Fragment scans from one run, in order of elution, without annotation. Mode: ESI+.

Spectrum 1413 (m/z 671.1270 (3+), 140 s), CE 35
1920.6836 / 108; 1691.0219 / 93; 1568.9733 / 89; 949.2878 / 80; 661.6323 / 85; 528.9106 / 91; 458.4799 / 81; 401.9159 / 78; 357.3344 / 140; 285.4039 / 78; 280.1002 / 67; 252.6762 / 80; 245.2150 / 71; 243.1499 / 86; 221.1376 / 254; 199.1247 / 132; 189.4561 / 68; 177.1115 / 324; 175.0959 / 97; 173.4620 / 999; 173.4527 / 131; 172.7121 / 64

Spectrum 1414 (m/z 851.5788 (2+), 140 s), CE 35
851.5783 / 831; 831.9534 / 551; 618.7017 / 479; 570.7569 / 701; 529.3148 / 485; 445.0773 / 532; 411.4257 / 512; 385.7347 / 503; 384.2686 / 548; 312.9821 / 532; 229.6206 / 495; 202.7566 / 437; 176.7577 / 437; 173.9060 / 405; 173.4619 / 796; 157.8636 / 416; 157.4569 / 545; 147.3715 / 520; 147.3626 / 755; 147.3528 / 999; 147.3448 / 691; 147.3268 / 455

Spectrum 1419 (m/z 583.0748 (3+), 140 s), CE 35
784.4809 / 144; 529.4829 / 138; 450.2279 / 125; 355.1444 / 121; 341.7773 / 150; 336.0941 / 127; 283.1732 / 140; 229.6511 / 180; 221.1378 / 288; 206.4682 / 106; 204.9005 / 110; 199.1247 / 182; 177.1113 / 549; 173.4627 / 999; 173.4537 / 193; 165.6137 / 103; 153.8575 / 84; 143.3586 / 114

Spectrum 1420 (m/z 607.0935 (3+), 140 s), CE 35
814.0754 / 302; 601.0395 / 273; 385.3669 / 336; 353.2155 / 251; 341.3406 / 329; 314.0316 / 229; 299.6886 / 239; 294.7652 / 235; 283.4335 / 264; 260.2572 / 249; 254.5476 / 244; 243.1506 / 339; 221.1375 / 648; 199.1252 / 332; 177.1114 / 999; 175.0959 / 305; 173.4632 / 369; 173.4557 / 442; 147.3716 / 307; 147.3621 / 398; 147.3534 / 592; 147.3451 / 284

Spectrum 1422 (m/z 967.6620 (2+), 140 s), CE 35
1277.2087 / 143; 1129.3149 / 149; 967.6574 / 489; 941.3011 / 139; 466.1594 / 129; 344.3792 / 112; 341.3398 / 149; 327.9315 / 126; 235.9289 / 120; 226.9710 / 129; 225.3642 / 137; 210.5171 / 129; 177.1120 / 245; 173.4604 / 999

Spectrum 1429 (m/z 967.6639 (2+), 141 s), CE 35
1920.7281 / 139; 969.6614 / 999; 969.1643 / 497; 961.1505 / 147; 824.8278 / 126; 691.6165 / 142; 676.2030 / 118; 626.3304 / 119; 618.1003 / 107; 517.4731 / 140; 507.5903 / 105; 281.3597 / 92; 248.0178 / 107; 213.8461 / 91; 178.0139 / 90; 173.4627 / 220; 173.4551 / 130; 171.5102 / 85; 163.0717 / 82

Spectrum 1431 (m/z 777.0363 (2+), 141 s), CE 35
777.0345 / 403; 491.7042 / 340; 386.3785 / 256; 380.8846 / 245; 360.3743 / 250; 228.4604 / 219; 219.3109 / 219; 209.3853 / 250; 195.0986 / 201; 177.1115 / 331; 173.4602 / 542; 147.3830 / 256; 147.3726 / 324; 147.3637 / 462; 147.3542 / 450; 147.3346 / 195; 135.7835 / 192; 133.9146 / 169; 133.0853 / 999

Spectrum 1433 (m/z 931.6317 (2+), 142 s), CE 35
961.5884 / 186; 805.2012 / 175; 454.1507 / 179; 380.2101 / 173; 289.3550 / 140; 278.7320 / 163; 213.6969 / 136; 205.5663 / 142; 205.5550 / 154; 173.4650 / 919; 173.4553 / 999; 148.4560 / 126

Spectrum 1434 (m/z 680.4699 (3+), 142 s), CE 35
1255.9639 / 138; 1239.3254 / 109; 1207.0157 / 119; 1006.3007 / 116; 853.9041 / 107; 844.4065 / 111; 743.4419 / 102; 381.9845 / 89; 345.2212 / 94; 340.2717 / 86; 326.7932 / 94; 314.8606 / 96; 285.5672 / 98; 173.4624 / 999; 173.4526 / 179

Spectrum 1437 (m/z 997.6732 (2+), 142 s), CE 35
1629.7411 / 172; 1351.2567 / 163; 1340.7955 / 167; 997.6852 / 999; 989.6619 / 172; 614.3976 / 166; 592.8412 / 145; 440.3397 / 146; 345.4753 / 144; 313.3089 / 166; 295.3387 / 137; 189.2978 / 130; 177.1116 / 384; 173.4569 / 251

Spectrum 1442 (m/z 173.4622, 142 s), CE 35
160.0533 / 414; 149.8903 / 469; 128.0703 / 999; 75.9498 / 383; 70.9804 / 474; 70.0648 / 880; 51.0811 / 387

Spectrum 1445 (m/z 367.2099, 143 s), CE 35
332.3360 / 826; 201.2274 / 999; 90.0169 / 742; 63.0504 / 917

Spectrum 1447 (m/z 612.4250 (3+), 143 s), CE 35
1744.5935 / 220; 743.4112 / 181; 503.1144 / 151; 361.1940 / 155; 344.5503 / 155; 341.4912 / 150; 331.5929 / 161; 317.3047 / 159; 289.5183 / 151; 221.1378 / 183; 177.1116 / 196; 173.4652 / 773; 173.4556 / 999; 173.4051 / 135; 160.1674 / 131; 151.1303 / 121

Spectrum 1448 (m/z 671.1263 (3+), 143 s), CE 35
1999.1063 / 91; 1920.8743 / 154; 1920.5656 / 129; 1496.8287 / 95; 1182.3075 / 94; 1048.6449 / 107; 988.9971 / 95; 916.5621 / 90; 911.6337 / 89; 911.5224 / 119; 723.9426 / 99; 626.9455 / 104; 357.3369 / 103; 353.2173 / 106; 313.3087 / 197; 283.1760 / 96; 258.6772 / 91; 251.6633 / 90; 221.1376 / 280; 199.1248 / 122; 177.1114 / 569; 173.4581 / 999

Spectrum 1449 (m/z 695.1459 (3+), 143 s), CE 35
1864.2483 / 111; 1808.0525 / 124; 1638.5634 / 109; 969.1678 / 204; 947.1503 / 169; 690.8088 / 135; 690.4699 / 103; 679.4091 / 364; 385.3642 / 130; 356.2942 / 111; 342.3451 / 112; 341.3410 / 124; 283.1743 / 120; 243.6515 / 146; 243.1500 / 109; 229.6511 / 116; 221.1371 / 285; 199.1245 / 241; 178.1146 / 119; 177.1115 / 999; 175.0958 / 122; 173.4609 / 181

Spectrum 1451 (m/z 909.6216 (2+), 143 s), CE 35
1347.3867 / 81; 1257.4652 / 73; 909.6271 / 999; 901.1008 / 156; 844.6841 / 75; 761.0481 / 77; 425.9458 / 62; 357.3340 / 99; 353.2177 / 88; 313.3097 / 91; 280.0500 / 69; 255.9198 / 66; 243.1508 / 97; 221.1374 / 105; 201.8205 / 77; 192.4962 / 62; 177.1112 / 223; 173.4653 / 260; 173.4557 / 447; 164.6764 / 52; 154.0141 / 53; 151.8538 / 55

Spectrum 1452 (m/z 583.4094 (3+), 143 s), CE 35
1494.7762 / 137; 1395.0133 / 127; 770.3145 / 191; 656.7549 / 143; 411.8552 / 140; 313.1843 / 134; 282.0272 / 121; 265.1633 / 183; 259.3522 / 114; 256.6488 / 109; 243.1519 / 158; 223.3334 / 119; 221.1379 / 177; 199.1243 / 117; 177.1114 / 292; 173.4626 / 999; 173.4527 / 253

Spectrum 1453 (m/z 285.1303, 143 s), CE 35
285.1301 / 999; 226.8631 / 162; 152.0944 / 175; 88.9686 / 155; 70.0648 / 258; 59.0602 / 323

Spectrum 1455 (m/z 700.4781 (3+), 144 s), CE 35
820.4520 / 193; 683.5268 / 492; 353.2168 / 197; 313.3082 / 346; 309.1900 / 218; 285.5154 / 160; 283.1748 / 179; 248.3631 / 193; 237.9498 / 143; 229.0895 / 155; 221.1373 / 685; 177.1114 / 999; 173.4593 / 262; 167.6850 / 136; 162.9140 / 129

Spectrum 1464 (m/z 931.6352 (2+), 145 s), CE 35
1350.2325 / 86; 1348.8148 / 63; 1324.0344 / 64; 1321.1459 / 64; 1234.2800 / 65; 1163.4370 / 64; 1119.8485 / 70; 931.6306 / 336; 404.5019 / 62; 199.1246 / 62; 186.2732 / 50; 177.1116 / 109; 173.4601 / 999

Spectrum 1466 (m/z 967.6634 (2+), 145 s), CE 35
1468.3551 / 193; 967.6604 / 999; 959.1430 / 222; 812.6003 / 221; 475.2095 / 165; 327.5620 / 162; 310.1969 / 183; 221.1370 / 209; 212.6228 / 175; 198.7600 / 153; 186.9116 / 157; 177.1113 / 497; 173.7827 / 134; 173.4643 / 170; 173.4574 / 282; 153.3474 / 120

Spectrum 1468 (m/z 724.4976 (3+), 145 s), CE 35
1846.2162 / 141; 1136.6945 / 143; 1004.6125 / 171; 990.1786 / 148; 989.6776 / 139; 967.6637 / 227; 916.5630 / 144; 879.6047 / 146; 724.4988 / 203; 397.2427 / 137; 385.3676 / 239; 355.7923 / 203; 353.2159 / 144; 341.3405 / 229; 327.2002 / 167; 283.1737 / 303; 265.1639 / 150; 243.1505 / 236; 221.1375 / 730; 199.1245 / 304; 177.1114 / 999; 161.1167 / 173

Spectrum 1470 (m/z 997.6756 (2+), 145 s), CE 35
1733.4388 / 155; 1426.4172 / 128; 1239.4727 / 134; 1219.7448 / 161; 997.6771 / 999; 989.6577 / 245; 570.7159 / 139; 441.2677 / 165; 398.2860 / 104; 397.2433 / 155; 357.3350 / 159; 313.3097 / 121; 309.1892 / 140; 254.4621 / 107; 221.1378 / 287; 199.1236 / 137; 197.5600 / 98; 181.7841 / 119; 177.1113 / 455; 173.4642 / 351; 173.4550 / 293; 156.5114 / 112

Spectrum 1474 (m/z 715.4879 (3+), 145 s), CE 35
1623.8143 / 197; 1426.8827 / 193; 1228.8469 / 201; 715.4870 / 371; 495.5324 / 164; 357.3358 / 170; 313.3091 / 277; 308.3869 / 157; 279.6892 / 153; 251.6637 / 164; 241.9835 / 165; 221.1375 / 610; 192.5129 / 135; 180.4826 / 143; 177.1115 / 999; 175.0961 / 188; 173.4641 / 266; 173.4562 / 293; 170.8913 / 159; 161.6217 / 150

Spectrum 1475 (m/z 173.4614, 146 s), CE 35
128.0704 / 999; 115.0863 / 748; 94.9691 / 649; 84.9824 / 683; 50.0032 / 668

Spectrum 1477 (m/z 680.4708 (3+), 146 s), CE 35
1920.8608 / 655; 1752.8513 / 305; 910.6165 / 268; 880.1010 / 386; 740.4691 / 290; 672.9821 / 617; 664.4547 / 849; 582.7212 / 293; 578.1216 / 308; 510.0491 / 298; 496.2682 / 451; 383.5766 / 256; 375.4552 / 304; 341.3401 / 439; 312.8385 / 302; 303.7961 / 262; 243.1507 / 259; 221.1375 / 999; 199.1243 / 446; 177.1114 / 970; 173.4626 / 444; 168.8690 / 279

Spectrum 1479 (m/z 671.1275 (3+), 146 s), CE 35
1140.8151 / 118; 964.7101 / 130; 932.1337 / 127; 910.1220 / 137; 866.0966 / 115; 811.4937 / 121; 441.2704 / 111; 363.7872 / 114; 357.3359 / 233; 353.2172 / 162; 341.7755 / 108; 313.3095 / 268; 283.1741 / 180; 265.1640 / 136; 251.6635 / 147; 243.1508 / 211; 229.6506 / 169; 221.1376 / 569; 199.1248 / 307; 177.1115 / 999; 173.4613 / 794; 161.1165 / 141

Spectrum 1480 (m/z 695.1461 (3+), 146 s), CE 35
1823.7047 / 105; 1762.5449 / 118; 945.6439 / 108; 923.6363 / 376; 901.6211 / 200; 879.6082 / 186; 744.9639 / 118; 473.1381 / 105; 397.2426 / 129; 353.2171 / 180; 341.3408 / 292; 309.1899 / 142; 307.1738 / 112; 283.1736 / 181; 265.1634 / 117; 243.1510 / 133; 221.1375 / 618; 207.6372 / 118; 199.1247 / 288; 177.1115 / 999; 173.4657 / 232; 173.4557 / 522

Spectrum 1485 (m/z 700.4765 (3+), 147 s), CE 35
1852.0536 / 376; 1793.3199 / 372; 1397.6316 / 431; 906.7393 / 374; 823.1720 / 395; 689.1910 / 352; 628.4232 / 375; 564.0080 / 363; 340.5655 / 308; 309.1901 / 358; 292.7668 / 289; 255.1786 / 310; 221.1379 / 366; 187.3839 / 285; 184.4689 / 268; 177.1115 / 656; 173.4587 / 999; 168.8999 / 309; 159.2923 / 281

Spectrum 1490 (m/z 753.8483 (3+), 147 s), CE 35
1852.3477 / 147; 1169.8386 / 170; 1168.8320 / 148; 1075.9355 / 159; 1033.6998 / 270; 1012.1804 / 219; 974.0984 / 157; 971.9221 / 144; 916.5652 / 194; 753.8483 / 286; 434.4850 / 155; 385.3669 / 255; 341.3410 / 325; 309.1880 / 189; 283.1741 / 255; 265.1638 / 143; 251.6640 / 289; 243.1509 / 248; 221.1374 / 636; 199.1232 / 176; 177.1115 / 999; 173.4575 / 641

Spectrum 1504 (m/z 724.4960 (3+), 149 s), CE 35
1267.5836 / 122; 945.6432 / 140; 775.4793 / 132; 724.5035 / 216; 710.4244 / 117; 623.5140 / 125; 342.5030 / 103; 310.1384 / 107; 265.1639 / 113; 229.6506 / 153; 228.7936 / 94; 221.1369 / 227; 207.8351 / 90; 199.1244 / 132; 177.1115 / 406; 173.4650 / 739; 173.4555 / 999; 162.0119 / 77

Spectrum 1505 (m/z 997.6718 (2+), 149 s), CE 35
1872.3154 / 196; 1693.8004 / 193; 1376.0812 / 183; 942.5762 / 176; 633.9057 / 176; 577.6339 / 163; 558.6753 / 217; 546.6609 / 196; 499.1749 / 158; 460.4348 / 172; 426.9487 / 155; 401.4501 / 159; 375.4922 / 172; 302.6114 / 169; 259.1900 / 165; 215.1362 / 153; 215.1170 / 165; 177.1112 / 287; 173.4604 / 999

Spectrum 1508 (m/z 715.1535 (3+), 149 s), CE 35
1651.2095 / 90; 1080.4530 / 82; 954.1432 / 84; 935.2381 / 84; 932.6362 / 84; 910.1221 / 92; 864.6824 / 84; 863.5354 / 95; 798.0038 / 85; 522.2778 / 78; 457.0570 / 77; 309.1892 / 89; 285.5371 / 76; 283.1743 / 82; 256.1632 / 92; 251.6644 / 87; 243.7416 / 70; 229.6510 / 102; 221.1375 / 232; 199.1248 / 160; 177.1113 / 463; 173.4587 / 999

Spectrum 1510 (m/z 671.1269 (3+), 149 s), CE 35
700.9227 / 145; 653.6682 / 145; 547.3080 / 147; 449.2274 / 149; 427.7687 / 128; 313.3081 / 241; 287.6725 / 149; 261.6290 / 137; 246.7186 / 136; 246.2635 / 129; 229.6504 / 160; 221.1373 / 467; 212.1483 / 140; 199.1253 / 185; 177.1115 / 564; 173.4582 / 999; 172.0024 / 107; 161.8482 / 125; 157.7620 / 110

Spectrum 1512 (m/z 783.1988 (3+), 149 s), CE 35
1410.1493 / 472; 1248.9159 / 449; 898.2238 / 387; 783.1909 / 684; 397.6123 / 330; 336.9068 / 295; 335.1866 / 302; 322.6581 / 333; 320.5399 / 404; 280.7758 / 353; 221.1366 / 477; 183.0026 / 290; 177.1114 / 999; 173.4634 / 469; 173.4559 / 671; 162.7595 / 267

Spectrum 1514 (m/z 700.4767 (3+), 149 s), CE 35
661.6971 / 292; 583.2425 / 273; 483.3335 / 305; 472.1323 / 290; 404.8681 / 283; 333.5040 / 242; 298.5073 / 294; 201.1224 / 250; 177.1110 / 215; 176.9209 / 246; 175.8950 / 232; 173.4649 / 781; 173.4555 / 999

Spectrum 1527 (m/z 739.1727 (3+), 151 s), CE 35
1804.9089 / 89; 1165.0558 / 93; 1124.6649 / 96; 498.6198 / 78; 352.4261 / 82; 304.9948 / 87; 289.2583 / 85; 199.1239 / 90; 198.2102 / 67; 189.5718 / 72; 177.1115 / 193; 173.4615 / 999; 168.6823 / 77; 167.4983 / 63; 159.1796 / 67; 156.4542 / 75; 156.2556 / 58

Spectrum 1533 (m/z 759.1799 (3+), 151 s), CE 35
811.1965 / 313; 652.1721 / 257; 623.4364 / 272; 565.9375 / 264; 553.0214 / 260; 542.6757 / 261; 528.7863 / 263; 476.7282 / 260; 473.5865 / 263; 313.3081 / 276; 218.4386 / 250; 195.9326 / 230; 191.3047 / 249; 188.1156 / 270; 177.1113 / 629; 173.4601 / 999; 172.0740 / 208; 164.2790 / 207

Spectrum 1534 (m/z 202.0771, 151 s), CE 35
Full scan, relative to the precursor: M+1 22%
202.0770 / 999; 168.1810 / 31; 133.8949 / 32; 119.8544 / 30; 87.1189 / 31

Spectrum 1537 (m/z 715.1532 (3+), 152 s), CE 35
790.6641 / 132; 269.2841 / 124; 221.1376 / 259; 180.0447 / 89; 177.1117 / 195; 173.4658 / 314; 173.4567 / 999; 167.6146 / 92

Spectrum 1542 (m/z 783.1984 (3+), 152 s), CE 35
1920.7823 / 217; 1317.0299 / 185; 795.8284 / 150; 647.5496 / 157; 644.8811 / 159; 598.4527 / 129; 418.6001 / 129; 325.0307 / 144; 305.1034 / 153; 253.4762 / 122; 215.2141 / 123; 189.6677 / 130; 189.0836 / 120; 177.1105 / 143; 173.4646 / 999; 173.4547 / 919; 170.1595 / 103; 169.7443 / 112; 163.4043 / 109

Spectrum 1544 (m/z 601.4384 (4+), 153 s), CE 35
1253.5059 / 127; 1195.6251 / 129; 938.0523 / 121; 792.0629 / 142; 688.7141 / 125; 500.4363 / 144; 353.4001 / 109; 281.0825 / 115; 265.1075 / 115; 258.3907 / 126; 250.9476 / 99; 242.9976 / 102; 226.3807 / 106; 221.1382 / 115; 217.0435 / 122; 203.7205 / 122; 203.3016 / 113; 173.4575 / 999; 156.9565 / 101

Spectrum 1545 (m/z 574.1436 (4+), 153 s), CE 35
1944.1007 / 892; 1920.8635 / 758; 1707.9591 / 830; 1211.6311 / 756; 984.6385 / 731; 903.2727 / 714; 888.3545 / 828; 640.9656 / 783; 376.1412 / 657; 267.8088 / 579; 237.9559 / 615; 204.4652 / 592; 197.8845 / 574; 177.6768 / 580; 177.1109 / 766; 173.4629 / 999; 173.4558 / 724; 168.0189 / 633; 164.2673 / 611

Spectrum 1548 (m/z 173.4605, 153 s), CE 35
173.4569 / 999; 163.4322 / 336; 156.5468 / 393; 102.1332 / 405; 97.5034 / 405; 90.7002 / 324; 89.4049 / 340; 69.6160 / 345; 68.8919 / 325; 68.3024 / 340; 64.5291 / 414; 59.6751 / 402

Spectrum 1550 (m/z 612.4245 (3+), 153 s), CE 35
1251.8616 / 273; 830.3687 / 246; 764.0946 / 335; 595.4762 / 672; 474.7146 / 250; 371.2276 / 234; 308.9232 / 230; 296.2233 / 222; 236.0486 / 268; 224.8706 / 221; 221.1379 / 333; 199.5834 / 201; 194.9972 / 212; 191.1609 / 206; 186.8399 / 216; 180.9168 / 179; 178.9062 / 181; 177.1116 / 375; 173.4638 / 999; 173.4545 / 418; 159.7135 / 172; 152.9271 / 189

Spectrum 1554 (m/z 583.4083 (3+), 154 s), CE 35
1095.5516 / 123; 1017.0762 / 98; 844.3540 / 111; 717.6345 / 109; 363.7949 / 97; 354.2090 / 107; 285.8229 / 93; 221.1373 / 155; 202.4025 / 86; 181.2381 / 96; 177.1117 / 122; 174.9672 / 86; 173.4614 / 999; 173.4525 / 177; 171.2610 / 77; 165.3045 / 75; 154.4833 / 75; 147.3995 / 72

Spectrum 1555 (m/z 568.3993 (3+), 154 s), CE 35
748.2791 / 188; 708.9920 / 165; 433.1093 / 164; 405.8820 / 168; 367.6710 / 178; 217.0271 / 145; 209.2270 / 142; 183.8408 / 195; 177.1115 / 418; 175.6244 / 153; 173.6502 / 134; 173.4661 / 229; 173.4570 / 999; 167.0070 / 133; 163.5196 / 124

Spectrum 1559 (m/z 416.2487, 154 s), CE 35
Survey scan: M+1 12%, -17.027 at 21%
296.8426 / 395; 206.8808 / 426; 147.1015 / 491; 142.0184 / 421; 123.0331 / 397; 103.0749 / 999; 103.0385 / 624; 95.9403 / 426

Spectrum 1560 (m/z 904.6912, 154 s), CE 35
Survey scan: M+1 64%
888.6664 / 999; 472.8505 / 656; 300.7448 / 666; 287.8847 / 717; 193.1343 / 559; 177.7962 / 586; 175.9882 / 584; 169.0676 / 516; 148.8851 / 531; 137.9527 / 489; 136.8709 / 453; 133.0852 / 939; 117.9519 / 430; 114.1380 / 407; 111.1323 / 413; 97.0917 / 437; 95.1016 / 390; 95.0954 / 320

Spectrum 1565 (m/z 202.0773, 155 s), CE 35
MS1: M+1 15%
202.0771 / 999; 183.6609 / 32; 181.5889 / 33; 173.4624 / 105; 172.6776 / 34; 160.1523 / 30; 74.1716 / 29; 67.9192 / 28; 66.2181 / 33; 64.3816 / 31

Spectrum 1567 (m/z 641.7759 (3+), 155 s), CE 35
1881.0769 / 194; 1320.8567 / 177; 578.2030 / 188; 576.2438 / 146; 539.9855 / 155; 459.1993 / 164; 441.6433 / 167; 363.5464 / 165; 245.2628 / 146; 229.2053 / 126; 224.1532 / 160; 210.6842 / 133; 206.3611 / 131; 205.2948 / 128; 193.3070 / 130; 184.8640 / 147; 180.0356 / 127; 177.1117 / 160; 177.0108 / 133; 173.4641 / 999; 173.4545 / 718; 170.6449 / 140

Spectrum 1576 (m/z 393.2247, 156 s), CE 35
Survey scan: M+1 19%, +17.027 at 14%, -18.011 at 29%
393.2242 / 999; 375.2157 / 119; 238.9316 / 108; 212.8072 / 97; 175.1269 / 109; 121.9270 / 102

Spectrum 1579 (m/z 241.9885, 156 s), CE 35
141.0654 / 999; 98.0107 / 248; 94.9712 / 262; 68.0492 / 356

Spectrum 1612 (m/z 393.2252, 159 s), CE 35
375.3005 / 413; 300.1403 / 365; 276.1312 / 520; 227.1808 / 353; 221.0876 / 319; 220.1769 / 780; 219.1736 / 572; 133.0851 / 582; 116.0701 / 387; 105.9505 / 372; 97.8694 / 331; 89.0591 / 999; 73.0279 / 345

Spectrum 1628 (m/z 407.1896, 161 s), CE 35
407.1901 / 223; 345.6244 / 86; 222.9355 / 105; 219.1730 / 82; 173.4607 / 999; 132.7679 / 84; 123.7856 / 78; 105.4552 / 74; 102.7242 / 78; 73.3866 / 91; 66.2744 / 89; 65.8647 / 91; 65.7030 / 85

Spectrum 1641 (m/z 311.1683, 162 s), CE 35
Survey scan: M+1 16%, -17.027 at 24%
311.1682 / 999; 275.2439 / 44; 251.1359 / 772; 214.1215 / 40; 208.1298 / 123; 135.9669 / 40; 95.0598 / 49; 75.9632 / 59

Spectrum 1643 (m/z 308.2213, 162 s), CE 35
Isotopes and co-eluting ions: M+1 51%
308.2211 / 999; 290.2106 / 431; 262.2158 / 74; 185.8632 / 42; 179.1303 / 54; 136.0752 / 56; 122.0594 / 59

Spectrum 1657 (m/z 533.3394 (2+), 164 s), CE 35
872.5369 / 78; 828.5142 / 63; 811.4918 / 62; 784.4859 / 80; 740.4620 / 62; 723.4366 / 99; 696.4381 / 61; 524.8247 / 99; 516.3118 / 89; 309.1889 / 65; 283.1746 / 95; 243.1507 / 101; 229.6506 / 61; 221.1374 / 340; 199.1244 / 166; 177.1114 / 553; 173.4567 / 92; 155.0988 / 87; 133.0853 / 999; 131.0698 / 69; 124.0801 / 82; 102.0671 / 68

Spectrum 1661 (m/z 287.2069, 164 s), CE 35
249.2149 / 260; 233.0913 / 255; 197.1278 / 942; 128.1018 / 279; 128.0701 / 516; 126.0545 / 479; 103.8622 / 303; 98.0597 / 999

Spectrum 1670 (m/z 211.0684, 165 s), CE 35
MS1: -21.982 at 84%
211.0680 / 476; 200.8875 / 328; 152.0699 / 340; 128.0491 / 321; 112.0754 / 439; 70.0647 / 999; 53.0517 / 356

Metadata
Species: Homo sapiens
Mass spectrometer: Obitrap ID-X Tribrid
Study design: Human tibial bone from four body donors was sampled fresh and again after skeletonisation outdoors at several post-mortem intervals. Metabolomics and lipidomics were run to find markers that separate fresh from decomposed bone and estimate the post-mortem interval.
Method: HILIC, positive ESI, metabolomics
Time: 2-10 days (fresh, pre-placement)
Clinical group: deceased body donor
Material: tibial bone
Decomposition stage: Fresh
Data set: The “ForensOMICS” approach to forensic post-mortem interval estimation: combining metabolomics, lipidomics and proteomics for the analysis human skeletal remains
Repository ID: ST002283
